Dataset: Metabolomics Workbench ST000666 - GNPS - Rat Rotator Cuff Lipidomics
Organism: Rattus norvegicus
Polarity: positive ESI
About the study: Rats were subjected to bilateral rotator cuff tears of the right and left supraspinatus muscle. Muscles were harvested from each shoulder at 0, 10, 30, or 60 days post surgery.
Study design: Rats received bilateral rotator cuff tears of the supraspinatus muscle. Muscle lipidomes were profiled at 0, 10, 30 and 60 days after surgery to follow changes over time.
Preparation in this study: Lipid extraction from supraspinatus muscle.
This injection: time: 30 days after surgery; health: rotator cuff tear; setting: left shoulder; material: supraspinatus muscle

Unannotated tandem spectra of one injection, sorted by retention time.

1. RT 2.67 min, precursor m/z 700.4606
659.2862 999
700.4542 281
637.3028 233
680.4542 176
184.0725 118
581.2406 100

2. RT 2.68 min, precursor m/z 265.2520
265.2534 999
229.1987 175
196.9646 110
97.1043 101
247.2442 84
100.0775 82
55.0570 76
223.9770 74
83.0872 56
182.1259 50
149.0223 45
69.0710 41
67.0555 40
163.0146 32
241.9844 19
123.1164 14
111.1142 13

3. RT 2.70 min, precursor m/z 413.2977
59.0632 999
336.3258 857
319.2992 487
413.2958 167
301.2905 144
60.0661 117
311.0166 55
279.0959 48
293.0024 41

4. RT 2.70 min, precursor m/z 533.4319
533.4301 999
413.3936 650
413.3227 280
336.3295 180
319.3011 116
413.2954 67
311.0138 65
413.2722 54
367.2498 39
269.0010 35
531.7396 26

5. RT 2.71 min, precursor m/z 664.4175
664.4185 999
533.4312 340
184.0726 321
413.3935 73
413.3236 32
606.3933 26
336.3281 22
533.3439 18

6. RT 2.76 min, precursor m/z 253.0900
195.0361 999
59.0634 370
116.9680 306
253.0890 85

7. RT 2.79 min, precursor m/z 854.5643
622.4048 999
508.3770 375
481.3528 366
184.0724 278
836.5399 101

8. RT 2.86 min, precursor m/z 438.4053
438.4050 999
59.0627 426
319.2854 340
239.1495 217
421.3577 119
405.3582 103
422.3992 77
397.2521 46
422.2354 37
339.2114 36
380.2482 35
355.2043 31
321.1983 26
380.2188 25
405.3775 25
301.2753 23
149.0230 21
195.0358 20

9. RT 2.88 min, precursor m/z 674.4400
616.1777 999
674.4409 647
608.3938 472
184.0723 186
614.1828 156
467.3728 93
341.3063 61
557.1622 52

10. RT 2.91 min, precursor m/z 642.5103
538.3870 999
491.3736 474
632.3932 333
642.5151 211
632.1699 164
520.3752 157
466.3252 150
632.3745 135
184.0729 88
510.3857 64
381.2990 61
488.3090 61
510.2911 60
614.3952 58
538.4317 55
341.3078 54
448.3187 54
632.2115 50

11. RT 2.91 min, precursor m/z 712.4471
538.3888 999
632.3917 703
712.4452 366
632.1754 348
491.3766 283
642.5151 271
466.3352 154
510.3732 149
184.0752 137
652.1364 131
488.3091 97
614.3879 92
341.3086 76
642.3932 63
538.3312 60
520.3714 59
670.1293 53
642.3325 52

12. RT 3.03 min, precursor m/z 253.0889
195.0360 999
59.0633 366
116.9681 319
253.0885 102

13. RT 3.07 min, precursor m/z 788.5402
788.5430 999
184.0731 220
770.5248 44
770.5530 25
647.4888 21
771.5834 19
770.4875 14
786.0314 14
688.4600 13
357.3419 13
752.4938 12
603.5345 10
770.4442 10
728.1181 10
786.0872 9

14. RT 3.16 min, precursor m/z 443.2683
367.2825 999
443.2689 894
309.2103 621
327.2208 547
383.2466 134
323.2276 46
341.2361 41

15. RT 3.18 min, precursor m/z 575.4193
552.4050 999
575.4170 908
443.2679 715
327.2213 657
517.2539 639
309.2120 263
184.0729 225
367.2832 160
59.0632 153
387.3019 130
534.3925 124
250.9925 116
383.2486 114
232.9835 101
517.3588 93
341.2344 82
269.0049 64
499.3741 57

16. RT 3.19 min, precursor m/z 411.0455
217.0179 999
195.0355 595
411.0461 137
253.0884 52

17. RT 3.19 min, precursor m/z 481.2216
217.0178 999
195.0352 222
411.0499 132
481.2217 104
253.0881 42

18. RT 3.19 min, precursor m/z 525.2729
217.0177 999
481.2208 336
465.2532 320
525.2698 196
411.0457 187
195.0355 155
499.2300 96
481.3589 66

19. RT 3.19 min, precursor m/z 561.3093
217.0176 999
465.2532 441
481.2209 216
561.3091 136
405.2322 120
525.3835 106
525.2686 100
195.0341 98
525.2948 89
367.2755 78
391.2173 76
411.0519 64
184.0727 60
499.2379 59
481.3479 46

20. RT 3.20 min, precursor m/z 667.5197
667.5199 999
577.2762 200
503.2392 124
327.2201 124
309.2095 118
637.2993 109
383.2479 35
269.0042 30
341.2367 26
323.2249 23
637.4258 21
325.0320 20
217.0171 18
517.2504 17
250.9938 16
465.2522 12
607.5021 11
481.2371 10

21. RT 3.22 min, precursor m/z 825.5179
445.0225 999
711.2844 993
367.2841 446
825.5081 397
667.5176 324
427.0147 279
678.4747 271
481.2203 249
765.4907 240
711.4864 219
342.9174 95
618.1840 84
651.5394 62
360.9299 48

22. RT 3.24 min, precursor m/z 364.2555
341.2371 999
323.2254 556
329.2974 170
347.3066 103
359.2476 64

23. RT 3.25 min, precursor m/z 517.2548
517.2559 999
341.2366 750
323.2264 296
269.0055 206
329.2977 197
250.9936 149
347.3081 102
232.9834 89
383.2769 59
255.2639 45
364.3376 41
355.2534 40
364.1633 38
148.8877 35
415.1555 33
287.0214 31

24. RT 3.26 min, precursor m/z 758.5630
758.5728 999
517.2564 313
184.0731 296
341.2366 62
269.0056 53
517.3687 38
617.4633 26
250.9951 21
383.2827 20
329.2950 19
287.0179 17
499.3618 17
756.1839 17
740.4973 14
698.4591 13

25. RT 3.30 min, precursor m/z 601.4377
601.4348 999
413.3187 309
333.2785 221
350.3058 156
59.0625 121
525.3715 108
543.3810 96
336.2921 43
334.3102 24
149.0728 20
541.2524 17

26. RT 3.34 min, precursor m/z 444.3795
444.3814 999
59.0630 910
426.3587 869
426.4064 225
184.0732 164
426.3080 163
427.2988 113
342.2425 101
426.2578 97
391.3608 96
328.2261 88
315.1800 78
310.2230 69
408.3378 55
427.3241 50
426.3899 50
315.1963 43
384.3382 42

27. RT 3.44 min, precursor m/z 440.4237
59.0633 999
440.4197 695
422.3344 218
180.9793 62
184.0715 56
423.2861 55
382.2838 52
315.9969 47
256.9737 42
405.3833 40

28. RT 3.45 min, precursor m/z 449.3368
59.0630 999
440.4237 955
440.3506 319
255.0028 265
440.2779 170
388.9811 165
405.3628 113
422.3450 109
431.0183 106
195.0332 93
440.2340 91
346.9256 81
440.1926 78
330.9412 56
262.8312 53
416.9831 51
184.0737 51
382.2566 49

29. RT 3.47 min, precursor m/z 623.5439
623.5491 999
524.3711 214
524.4532 164
507.4293 115
230.1753 111
59.0628 85
336.3281 80
565.4979 54
212.1645 47
524.2741 35
184.0723 28
449.0318 24
449.3527 22
371.0590 20
563.2987 20
440.4211 14
565.4575 13
283.1746 12

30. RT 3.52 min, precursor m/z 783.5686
783.5749 999
184.0730 183
407.3183 106
337.2743 58
765.5180 47
442.3515 46
395.0762 35
185.0755 21
589.1011 20
642.4810 19
781.0807 18
707.5959 16
263.2374 13
589.0602 12
747.4839 11
425.3274 10
723.2117 9
442.3221 9
